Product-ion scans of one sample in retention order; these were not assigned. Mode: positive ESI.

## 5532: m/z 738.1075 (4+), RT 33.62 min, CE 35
Ion m/z,RA
611.280,0.126
611.956,0.200
612.640,0.470
621.216,0.857
622.103,0.285
642.380,0.129
670.079,0.262
674.137,0.170
674.846,0.126
689.363,0.280
695.226,0.687
696.098,0.127
725.717,0.574
726.556,0.150
729.931,0.776
774.924,0.371
780.934,0.773
781.880,0.115
818.150,0.109
823.553,0.193
826.442,0.101
831.628,0.204
847.316,0.202
855.882,1.000
856.735,0.420
861.671,0.401
862.401,0.162
935.815,0.402
941.702,0.418
942.439,0.191
1866.275,0.207
1953.038,0.285
1968.095,0.803
1976.417,0.219
1985.210,0.139
1998.772,0.153

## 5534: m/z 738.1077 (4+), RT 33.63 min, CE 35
Ion m/z,RA
611.793,0.541
612.449,0.265
620.934,0.724
621.712,0.333
625.076,0.148
669.904,0.120
674.261,0.187
678.414,0.157
689.240,0.354
695.125,0.518
695.956,0.098
725.545,0.300
726.399,0.181
729.341,0.207
729.993,0.322
774.680,0.326
780.862,0.584
781.825,0.192
816.981,0.109
817.827,0.186
823.445,0.315
847.112,0.221
849.949,0.097
855.542,1.000
856.301,0.629
857.071,0.181
861.384,0.140
862.203,0.221
911.871,0.119
935.442,0.302
936.158,0.191
941.341,0.337
942.092,0.136
1910.431,0.206
1961.818,0.100
1969.783,0.120

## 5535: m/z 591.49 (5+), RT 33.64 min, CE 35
Ion m/z,RA
369.297,0.094
408.538,0.110
414.527,1.000
415.247,0.102
521.754,0.352
536.173,0.108
539.612,0.215
543.077,0.221
549.334,0.333
553.688,0.222
577.140,0.192
580.562,0.210
581.506,0.909
611.421,0.125
613.775,0.229
617.902,0.351
618.793,0.076
621.122,0.069
637.809,0.074
642.131,0.276
646.058,0.085
646.698,0.717
670.354,0.068
674.275,0.230
678.764,0.160
713.733,0.069
847.258,0.373
855.656,0.461
856.774,0.100
1913.871,0.058
1925.345,0.069
1961.915,0.113
1973.357,0.085
1982.834,0.068
1988.288,0.513
1997.588,0.423

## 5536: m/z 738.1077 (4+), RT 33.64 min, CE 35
Ion m/z,RA
611.337,0.104
612.168,0.472
613.213,0.156
621.170,0.849
622.075,0.203
625.050,0.156
674.374,0.116
678.488,0.217
689.302,0.398
694.974,0.370
695.663,0.298
706.463,0.097
725.459,0.214
726.374,0.165
729.766,0.526
730.700,0.117
775.053,0.242
781.008,0.637
817.816,0.268
823.562,0.200
831.687,0.177
847.555,0.112
855.818,1.000
856.668,0.385
861.615,0.429
930.684,0.117
935.692,0.252
936.745,0.100
941.662,0.336
1924.869,0.148
1927.286,0.130
1932.097,0.102
1941.836,0.148
1958.105,0.123
1984.171,0.114
1995.727,0.099

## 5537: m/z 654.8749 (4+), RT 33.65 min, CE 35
Ion m/z,RA
515.504,0.050
549.918,0.372
573.736,0.048
577.265,0.047
583.072,0.812
614.894,0.088
620.729,1.000
621.863,0.047
643.801,0.043
645.532,0.064
646.425,0.076
647.253,0.205
701.709,0.113
739.611,0.056
758.491,0.230
759.457,0.087
771.813,0.074
777.727,0.145
815.226,0.226
854.800,0.057
871.625,0.122
872.540,0.052
873.887,0.156
930.274,0.108
1885.860,0.071
1889.041,0.056
1935.639,0.046
1952.155,0.148
1960.322,0.210
1961.156,0.090
1966.589,0.251
1980.915,0.061
1995.855,0.072

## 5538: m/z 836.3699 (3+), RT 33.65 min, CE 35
Ion m/z,RA
616.052,0.064
680.478,0.219
681.151,0.072
724.120,0.150
737.440,0.161
771.656,0.260
772.468,0.080
780.499,0.441
781.215,0.204
798.055,0.432
804.227,1.000
819.061,0.106
822.266,0.091
824.638,0.088
850.434,0.153
851.584,0.061
948.416,0.110
1048.905,0.074
1049.897,0.109
1090.821,0.050
1131.928,0.060
1132.582,0.054
1148.570,0.065
1181.114,0.093
1181.752,0.208
1911.037,0.060
1925.781,0.098
1933.898,0.052
1938.690,0.187
1943.612,0.056
1959.807,0.188
1970.006,0.089
1972.406,0.076
1975.372,0.056
1991.460,0.069
1995.682,0.113

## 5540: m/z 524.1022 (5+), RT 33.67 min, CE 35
Ion m/z,RA
379.865,0.063
412.747,0.103
426.128,0.128
427.738,0.085
430.584,0.073
432.941,0.152
437.560,0.322
461.133,0.066
465.876,0.287
494.508,0.051
506.803,0.057
507.478,0.065
515.439,0.056
550.107,0.897
555.235,0.115
576.785,0.079
583.163,1.000
611.707,0.096
614.940,0.088
620.801,0.282
653.081,0.054
701.750,0.049
739.881,0.110
741.545,0.048
758.471,0.182
759.519,0.056
854.475,0.082
855.557,0.054
871.697,0.064
1885.868,0.242
1938.127,0.062
1943.897,0.048
1947.294,0.073
1980.469,0.107
1984.385,0.051
1997.445,0.095

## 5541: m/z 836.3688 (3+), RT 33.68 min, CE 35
Ion m/z,RA
680.553,0.126
681.398,0.047
723.861,0.099
737.425,0.118
771.756,0.232
772.764,0.048
780.441,0.197
781.153,0.211
792.442,0.071
798.243,0.204
803.552,0.045
804.172,1.000
824.868,0.093
850.436,0.148
935.736,0.077
948.438,0.092
1000.290,0.051
1049.124,0.072
1091.120,0.046
1148.717,0.065
1172.253,0.045
1181.422,0.136
1182.308,0.078
1867.628,0.046
1896.416,0.083
1945.516,0.089
1949.308,0.043
1969.818,0.117
1970.925,0.167
1980.100,0.342
1988.361,0.475
1989.724,0.115
1992.303,0.042
1993.667,0.130
1995.439,0.149
1996.568,0.042

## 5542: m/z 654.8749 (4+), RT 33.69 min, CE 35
Ion m/z,RA
506.962,0.078
515.439,0.065
549.929,0.406
550.627,0.066
573.649,0.130
583.047,1.000
611.642,0.077
620.612,0.867
621.249,0.143
644.506,0.072
646.895,0.438
647.769,0.177
701.842,0.306
733.863,0.082
740.249,0.076
741.486,0.058
758.420,0.285
759.646,0.136
777.371,0.239
815.012,0.208
815.743,0.165
824.406,0.149
837.996,0.086
871.670,0.147
872.794,0.076
873.881,0.171
1082.775,0.086
1942.188,0.094
1944.171,0.086
1953.229,0.089
1960.872,0.067
1973.262,0.184
1978.009,0.334
1980.416,0.154
1986.884,0.060
1994.816,0.217

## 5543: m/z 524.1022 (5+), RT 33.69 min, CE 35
Ion m/z,RA
432.916,0.098
437.616,0.295
465.654,0.314
494.390,0.211
506.870,0.177
514.320,0.086
549.997,0.922
576.825,0.129
582.908,1.000
611.802,0.124
620.863,0.292
758.554,0.404
854.863,0.094
871.749,0.126
1802.873,0.268
1834.057,0.242
1879.427,0.102
1893.615,0.163
1931.846,0.333
1933.718,0.194
1935.373,0.149
1943.341,0.242
1944.431,0.098
1951.612,0.165
1953.177,0.112
1956.724,0.094
1970.126,0.374
1973.196,0.156
1975.912,0.248
1982.210,0.117
1986.301,0.095
1987.186,0.321
1989.036,0.104
1992.051,0.293
1997.702,0.317
1999.691,0.147

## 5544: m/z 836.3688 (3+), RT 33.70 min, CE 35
Ion m/z,RA
680.273,0.102
737.466,0.129
771.712,0.259
780.547,0.354
797.849,0.181
803.960,0.735
804.768,0.093
818.837,0.100
850.690,0.111
1075.676,0.120
1099.885,0.077
1132.455,0.098
1181.394,0.209
1190.373,0.106
1862.005,0.553
1908.475,1.000
1914.365,0.146
1918.914,0.469
1945.157,0.352
1955.608,0.154
1961.294,0.948
1963.829,0.081
1965.047,0.130
1965.898,0.259
1971.205,0.708
1972.986,0.336
1976.940,1.000
1978.823,0.078
1979.977,0.192
1980.878,0.224
1986.810,0.110
1990.350,0.124
1993.603,0.684
1994.253,0.227
1998.278,0.116
1999.678,0.089

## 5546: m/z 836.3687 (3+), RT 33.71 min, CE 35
Ion m/z,RA
680.372,0.100
724.203,0.135
737.440,0.102
771.700,0.165
780.712,0.356
798.299,0.094
804.114,1.000
825.026,0.143
850.666,0.195
948.449,0.090
1000.302,0.073
1049.087,0.124
1141.484,0.070
1172.458,0.060
1181.062,0.086
1181.951,0.070
1191.232,0.077
1841.913,0.110
1901.212,0.062
1909.486,0.131
1927.775,0.242
1951.147,0.101
1954.600,0.078
1957.118,0.066
1961.195,0.867
1961.873,0.065
1963.903,0.104
1968.480,0.093
1974.118,0.178
1974.880,0.596
1978.055,0.081
1979.657,0.530
1994.130,0.285
1995.011,0.873
1996.802,0.089
1999.936,0.102

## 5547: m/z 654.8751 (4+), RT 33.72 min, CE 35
Ion m/z,RA
506.839,0.134
549.814,0.294
573.883,0.116
582.955,0.572
583.635,0.094
611.517,0.100
614.602,0.080
620.734,1.000
638.173,0.070
644.448,0.076
647.088,0.192
701.558,0.193
741.485,0.067
758.555,0.254
759.596,0.118
777.617,0.218
815.433,0.132
824.096,0.090
871.615,0.119
872.590,0.083
873.646,0.174
1856.957,0.136
1906.977,0.167
1921.081,0.081
1927.353,0.061
1952.147,0.136
1953.753,0.091
1958.427,0.089
1962.758,0.810
1968.492,0.073
1977.327,0.141
1978.797,0.105
1984.794,0.791
1986.335,0.486
1995.459,0.064
1999.662,0.295

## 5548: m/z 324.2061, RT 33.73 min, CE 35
Ion m/z,RA
268.221,1.000

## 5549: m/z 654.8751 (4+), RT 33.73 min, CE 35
Ion m/z,RA
506.714,0.074
515.476,0.078
549.982,0.287
564.060,0.062
573.646,0.078
582.958,0.446
583.653,0.117
585.105,0.084
620.801,1.000
643.506,0.061
644.508,0.093
647.011,0.228
648.057,0.063
701.989,0.119
740.513,0.059
741.538,0.074
758.611,0.120
759.557,0.078
777.511,0.292
778.669,0.070
815.451,0.237
871.653,0.137
873.873,0.254
930.151,0.075
1860.133,0.068
1912.647,0.442
1924.241,0.088
1940.348,0.121
1955.640,0.329
1956.814,0.084
1976.387,0.103
1978.184,0.146
1988.550,0.164
1996.169,0.123
1997.342,0.067
1999.204,0.229

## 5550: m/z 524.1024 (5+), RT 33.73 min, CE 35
Ion m/z,RA
412.586,0.091
425.980,0.161
431.835,0.050
433.128,0.174
436.724,0.127
437.637,0.333
461.200,0.048
465.853,0.402
466.907,0.049
494.332,0.084
506.816,0.072
515.421,0.084
550.064,0.803
576.856,0.113
579.245,0.051
583.014,1.000
583.757,0.185
612.423,0.056
620.727,0.350
621.434,0.109
644.561,0.064
655.330,0.074
656.019,0.102
658.799,0.113
741.519,0.069
758.499,0.195
759.582,0.068
777.337,0.048
854.601,0.118
871.621,0.081
1949.045,0.076
1952.820,0.054
1969.671,0.052
1982.501,0.080
1991.136,0.143
1999.885,0.059

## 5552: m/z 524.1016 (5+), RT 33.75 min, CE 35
Ion m/z,RA
412.687,0.055
426.098,0.092
430.571,0.052
433.168,0.049
437.492,0.222
465.728,0.167
494.416,0.078
515.557,0.066
549.881,0.479
550.879,0.048
555.146,0.158
576.645,0.131
577.448,0.064
583.078,1.000
611.649,0.051
615.176,0.050
620.643,0.140
649.375,0.047
655.550,0.169
658.530,0.106
739.796,0.085
741.585,0.048
758.559,0.122
759.631,0.077
777.328,0.061
872.464,0.057
1799.317,0.057
1905.148,0.071
1929.050,0.087
1936.383,0.075
1945.530,0.275
1954.915,0.066
1974.762,0.270
1994.899,0.179
1996.763,0.457
1998.317,0.882

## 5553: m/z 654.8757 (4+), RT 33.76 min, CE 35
Ion m/z,RA
506.826,0.105
515.587,0.076
544.550,0.179
583.045,0.657
620.247,0.250
620.861,0.164
646.975,0.219
701.687,0.149
758.645,0.131
874.266,0.128
1864.767,0.080
1871.351,0.100
1886.828,1.000
1888.193,0.361
1889.082,0.153
1901.505,0.194
1930.739,0.921
1937.535,0.147
1944.247,0.142
1945.486,0.091
1950.309,0.485
1951.231,0.206
1961.443,0.385
1963.430,0.208
1968.333,0.732
1973.754,0.728
1974.783,0.106
1977.127,0.192
1982.244,0.282
1983.519,0.410
1986.348,0.402
1988.596,0.427
1989.832,0.235
1991.799,0.441
1995.187,0.527
1996.656,0.508

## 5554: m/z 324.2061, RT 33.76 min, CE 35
Ion m/z,RA
268.121,1.000

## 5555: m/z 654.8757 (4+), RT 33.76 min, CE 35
Ion m/z,RA
549.831,0.088
550.433,0.119
583.067,0.746
620.856,1.000
638.753,0.069
646.241,0.097
647.268,0.208
701.651,0.121
740.477,0.052
758.497,0.148
759.535,0.083
777.556,0.194
815.292,0.084
824.231,0.091
871.600,0.118
872.687,0.051
873.671,0.076
1836.863,0.177
1855.179,0.060
1882.108,0.081
1900.983,0.108
1905.116,0.206
1916.501,0.119
1925.265,0.066
1936.558,0.055
1941.068,0.111
1948.548,0.059
1954.714,0.060
1961.339,0.066
1964.189,0.088
1968.088,0.360
1979.529,0.139
1980.495,0.055
1982.597,0.126
1989.282,0.192
1993.452,0.082

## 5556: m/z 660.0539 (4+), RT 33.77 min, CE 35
Ion m/z,RA
464.890,0.180
591.091,0.049
633.684,0.075
676.627,0.069
757.878,0.114
855.673,0.153
1890.245,0.274
1928.860,0.079
1933.724,0.041
1958.591,0.946
1964.020,0.290
1965.367,1.000
1976.660,0.246
1979.802,0.094
1982.425,0.128
1983.028,0.224
1989.970,0.061
1999.625,0.060

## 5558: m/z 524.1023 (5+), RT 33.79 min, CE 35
Ion m/z,RA
426.031,0.100
430.623,0.098
437.568,0.181
465.817,0.185
498.446,0.069
513.693,0.097
550.022,0.355
555.092,0.145
578.916,0.068
583.093,0.900
611.603,0.070
615.010,0.076
620.770,0.359
741.588,0.095
758.578,0.205
854.559,0.083
1867.602,0.157
1895.615,0.251
1905.578,0.176
1924.560,0.095
1939.982,0.187
1960.402,0.150
1966.274,0.167
1971.449,0.162
1977.064,0.112
1978.567,0.066
1980.290,0.183
1982.407,0.164
1983.334,0.205
1987.193,0.103
1988.910,0.228
1989.828,0.099
1991.030,1.000
1991.986,0.098
1992.649,0.723
1997.836,0.112

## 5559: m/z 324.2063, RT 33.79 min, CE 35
Ion m/z,RA
268.188,1.000

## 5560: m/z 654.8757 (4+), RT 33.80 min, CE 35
Ion m/z,RA
431.960,0.051
436.459,0.055
455.985,0.058
506.995,0.085
515.530,0.043
549.956,0.179
573.624,0.094
577.498,0.043
583.108,0.834
611.082,0.049
614.597,0.080
620.898,1.000
644.679,0.071
646.153,0.083
647.161,0.273
695.711,0.041
700.591,0.044
701.725,0.177
751.239,0.042
758.475,0.178
759.634,0.114
777.507,0.062
815.226,0.176
815.837,0.043
824.270,0.056
825.048,0.063
871.509,0.158
872.615,0.099
873.846,0.147
874.786,0.041
1921.015,0.087
1965.459,0.149
1967.085,0.056
1981.368,0.050
1988.723,0.157
1992.345,0.392

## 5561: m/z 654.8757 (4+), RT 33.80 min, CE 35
Ion m/z,RA
506.702,0.094
550.003,0.201
577.033,0.054
582.932,0.874
620.630,1.000
621.243,0.115
638.360,0.053
646.511,0.087
647.277,0.073
701.824,0.156
733.929,0.053
758.502,0.272
759.817,0.137
777.393,0.200
815.351,0.221
824.596,0.149
871.640,0.062
872.680,0.058
873.871,0.123
930.308,0.074
1866.771,0.053
1912.260,0.051
1924.401,0.054
1934.834,0.267
1936.469,0.126
1948.117,0.096
1955.177,0.148
1958.417,0.204
1959.918,0.666
1968.728,0.411
1969.710,0.084
1971.088,0.091
1983.377,0.075
1989.663,0.058
1998.569,0.065
1999.849,0.182

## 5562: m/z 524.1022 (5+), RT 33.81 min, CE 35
Ion m/z,RA
412.966,0.078
426.145,0.172
430.636,0.089
432.892,0.115
437.001,0.081
437.611,0.307
461.417,0.057
465.820,0.348
494.370,0.079
507.370,0.043
515.478,0.070
550.154,0.819
551.105,0.084
577.211,0.101
583.091,1.000
583.980,0.058
611.465,0.080
612.209,0.050
620.788,0.284
655.591,0.092
658.761,0.104
739.822,0.043
758.466,0.173
759.545,0.049
854.649,0.093
871.615,0.066
872.740,0.051
1835.057,0.241
1940.576,0.077
1946.692,0.051
1957.635,0.094
1959.355,0.083
1968.808,0.053
1975.610,0.338
1995.554,0.125
1997.593,0.108

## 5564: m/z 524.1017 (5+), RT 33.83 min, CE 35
Ion m/z,RA
412.704,0.083
426.052,0.142
433.263,0.066
436.905,0.177
437.633,0.142
465.817,0.260
489.985,0.049
494.197,0.203
515.431,0.181
549.957,0.650
583.111,1.000
584.164,0.052
611.867,0.089
620.787,0.292
644.520,0.055
655.346,0.199
658.911,0.086
741.463,0.050
758.597,0.172
854.764,0.067
871.645,0.084
1807.692,0.057
1901.277,0.058
1912.758,0.053
1922.810,0.051
1957.828,0.124
1964.726,0.141
1972.167,0.191
1981.905,0.117
1989.829,0.167
1991.355,0.066
1993.117,0.089
1994.082,0.075
1995.191,0.147
1997.109,0.392
1999.163,0.091

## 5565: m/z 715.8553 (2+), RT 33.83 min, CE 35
Ion m/z,RA
360.199,0.078
428.365,0.085
465.962,0.050
536.583,0.056
541.635,0.055
566.584,0.057
607.559,0.208
608.406,0.084
614.479,0.044
617.782,0.140
618.383,0.193
621.648,0.046
640.082,0.113
657.533,0.122
666.828,0.228
671.728,0.383
672.528,0.089
684.107,1.000
685.047,0.118
691.795,0.045
698.406,0.053
707.149,0.067
754.125,0.062
856.612,0.072
966.278,0.091
1003.617,0.169
1005.088,0.046
1017.399,0.052
1071.739,0.326
1072.622,0.170
1073.748,0.052
1213.669,0.182
1214.709,0.055
1234.632,0.058

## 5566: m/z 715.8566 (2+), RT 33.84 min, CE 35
Ion m/z,RA
428.082,0.280
504.400,0.145
536.399,0.144
537.085,0.123
573.844,0.091
585.989,0.281
607.466,0.304
616.730,0.104
618.004,0.517
625.785,0.151
639.239,0.165
640.175,0.108
647.544,0.186
661.166,0.141
663.386,0.139
664.753,0.093
666.472,0.278
667.090,0.214
670.449,0.082
671.605,0.527
673.392,0.115
683.897,1.000
684.578,0.352
688.383,0.144
698.872,0.085
707.361,0.159
830.653,0.083
845.066,0.109
854.802,0.094
1003.679,0.465
1004.583,0.207
1017.462,0.122
1071.726,0.387
1072.569,0.171
1213.705,0.196
1214.696,0.181

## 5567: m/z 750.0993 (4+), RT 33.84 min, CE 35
Ion m/z,RA
556.856,0.106
621.166,0.079
641.238,0.192
678.518,0.102
681.453,0.195
686.368,0.148
705.833,0.079
711.068,0.835
712.160,0.105
723.609,0.110
724.249,0.122
740.703,0.185
790.993,0.109
796.652,0.420
833.508,0.105
839.555,0.146
865.929,0.144
877.377,0.271
878.286,0.082
882.857,0.124
932.816,0.188
943.622,0.138
1892.147,0.194
1892.829,0.346
1898.325,0.111
1925.546,0.141
1930.258,0.171
1944.724,0.185
1948.637,0.547
1974.900,0.179
1977.430,0.115
1983.204,1.000
1985.828,0.247
1995.621,0.219
1997.714,0.125
1999.214,0.083

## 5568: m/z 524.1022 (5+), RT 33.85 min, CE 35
Ion m/z,RA
412.733,0.087
426.127,0.126
427.991,0.046
430.341,0.045
432.882,0.044
436.568,0.076
437.661,0.391
461.506,0.092
465.814,0.165
494.419,0.125
507.026,0.167
515.475,0.054
550.049,0.767
576.747,0.066
583.272,1.000
607.849,0.056
611.542,0.055
620.780,0.218
644.557,0.084
655.523,0.096
658.489,0.058
702.107,0.051
758.550,0.161
759.673,0.076
854.573,0.072
871.560,0.046
1844.187,0.057
1846.935,0.055
1925.457,0.049
1932.863,0.221
1937.648,0.147
1943.432,0.078
1958.222,0.074
1960.354,0.046
1989.629,0.058
1992.953,0.089

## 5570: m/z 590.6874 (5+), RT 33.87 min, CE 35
Ion m/z,RA
369.293,0.081
414.472,0.799
415.168,0.195
521.642,0.489
536.212,0.132
539.505,0.205
542.974,0.235
549.261,0.243
553.673,0.279
576.740,0.185
581.086,0.515
581.816,0.309
613.755,0.283
617.851,0.395
637.664,0.082
642.361,0.125
646.477,1.000
647.247,0.075
665.685,0.086
674.344,0.247
678.403,0.085
732.208,0.089
740.430,0.107
846.836,0.188
847.635,0.123
855.740,0.553
856.573,0.129
1940.469,0.075
1941.147,0.152
1962.926,0.113
1968.531,0.829
1970.474,0.112
1971.900,0.148
1975.089,0.080
1989.238,0.081
1996.192,0.147

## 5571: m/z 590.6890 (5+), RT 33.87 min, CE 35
Ion m/z,RA
414.422,0.260
521.648,0.111
543.232,0.142
554.037,0.361
574.165,0.168
580.488,0.347
581.362,0.489
609.007,0.112
613.467,0.179
617.769,0.190
618.406,0.562
646.227,0.185
646.879,0.384
678.256,0.396
838.129,0.151
855.551,0.145
856.262,0.107
1788.857,0.245
1869.321,0.494
1881.670,0.153
1890.007,0.187
1930.229,0.126
1934.375,0.188
1963.508,0.107
1965.151,0.191
1968.870,0.186
1971.214,1.000
1973.857,0.250
1977.963,0.250
1979.378,0.134
1983.642,0.177
1986.841,0.219
1994.480,0.147
1997.542,0.173
1999.131,0.423
1999.786,0.369

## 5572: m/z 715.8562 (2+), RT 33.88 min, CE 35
Ion m/z,RA
536.571,0.120
544.051,0.058
573.663,0.133
593.549,0.098
594.920,0.062
607.755,0.128
608.767,0.067
617.841,0.077
618.521,0.068
621.852,0.048
639.539,0.074
662.554,0.065
664.284,0.048
666.472,0.246
671.648,0.340
672.537,0.071
675.936,0.064
680.757,0.052
684.146,1.000
706.868,0.045
750.089,0.057
793.088,0.064
807.744,0.049
840.556,0.069
856.644,0.151
868.039,0.073
891.333,0.048
904.714,0.090
965.717,0.055
1003.420,0.066
1007.537,0.058
1071.518,0.188
1072.539,0.190
1213.707,0.099
1214.603,0.114
1234.513,0.098

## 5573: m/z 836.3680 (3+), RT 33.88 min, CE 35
Ion m/z,RA
607.277,0.051
705.753,0.040
755.322,0.115
771.626,0.042
792.019,0.091
797.926,0.145
803.911,0.196
811.234,0.056
818.314,0.061
868.468,0.094
877.016,0.065
903.091,0.048
954.212,0.048
1132.556,0.044
1743.799,0.081
1881.448,0.142
1885.260,0.154
1899.194,0.047
1902.237,0.066
1906.038,0.046
1935.979,0.059
1954.781,0.047
1962.857,0.063
1965.194,0.048
1969.248,0.108
1971.296,0.061
1974.163,0.051
1977.459,0.129
1981.476,0.087
1987.187,0.164
1990.399,0.156
1991.624,0.354
1993.633,0.159
1995.817,0.077
1997.804,0.074
1999.497,1.000

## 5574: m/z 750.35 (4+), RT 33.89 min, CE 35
Ion m/z,RA
710.845,0.041
711.568,0.043
1901.726,0.045
1982.783,0.055
1995.195,1.000

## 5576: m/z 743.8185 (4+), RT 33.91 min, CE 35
Ion m/z,RA
420.786,0.054
690.626,0.165
695.354,0.228
697.164,0.061
710.735,0.104
711.469,0.051
715.297,0.252
716.025,0.076
719.692,1.000
720.756,0.052
857.171,0.056
916.896,0.114
1000.719,0.089
1002.871,0.057
1812.177,0.390
1822.273,0.059
1837.894,0.091
1847.445,0.150
1923.666,0.069
1925.999,0.051
1935.582,0.072
1954.663,0.113
1960.345,0.202
1964.952,0.104
1965.677,0.060
1966.773,0.401
1970.820,0.264
1977.589,0.232
1982.851,0.073
1985.023,0.250
1986.008,0.074
1988.756,0.252
1992.036,0.077
1994.927,0.080
1997.614,0.060
1999.998,0.072

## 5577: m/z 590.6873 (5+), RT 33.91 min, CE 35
Ion m/z,RA
369.147,0.053
408.698,0.042
414.612,0.612
521.585,0.109
535.926,0.045
539.765,0.149
549.717,0.045
553.589,0.144
577.150,0.160
581.260,0.643
613.298,0.131
617.836,0.114
641.933,0.191
646.499,0.430
674.314,0.112
678.522,0.093
734.715,0.050
846.857,0.073
847.683,0.076
855.662,0.234
856.634,0.051
1820.903,0.135
1909.766,0.109
1918.596,0.053
1923.782,0.253
1931.949,0.044
1950.495,0.171
1963.848,0.200
1971.913,0.645
1973.507,0.205
1988.946,0.062
1990.096,1.000
1992.687,0.171
1996.031,0.104
1998.447,0.122

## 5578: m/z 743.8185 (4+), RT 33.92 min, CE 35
Ion m/z,RA
686.694,0.087
690.457,0.054
695.269,0.100
710.956,0.078
715.126,0.119
719.605,0.259
1761.203,0.047
1770.399,0.163
1842.734,0.122
1916.476,0.048
1927.154,0.329
1936.370,1.000
1938.200,0.045
1942.371,0.077
1946.427,0.099
1947.038,0.222
1948.010,0.074
1948.755,0.314
1957.407,0.102
1961.036,0.073
1962.270,0.351
1967.018,0.302
1968.389,0.055
1974.101,0.083
1976.343,0.057
1977.267,0.048
1979.520,0.149
1982.005,0.178
1983.003,0.439
1985.267,0.061
1986.071,0.056
1997.907,0.076
1998.756,0.068

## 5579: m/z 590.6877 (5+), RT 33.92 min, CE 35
Ion m/z,RA
1837.728,0.389
1923.674,0.174
1930.052,0.045
1965.055,0.053
1972.762,0.041
1979.057,0.129
1981.428,0.057
1983.930,0.240
1986.445,0.335
1991.112,0.135
1998.099,1.000

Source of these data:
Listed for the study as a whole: food metagenome, blank sample
Mass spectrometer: LTQ-FT (Thermo Fisher Scientific)
This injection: food: Liquid milk; organism: food metagenome
Data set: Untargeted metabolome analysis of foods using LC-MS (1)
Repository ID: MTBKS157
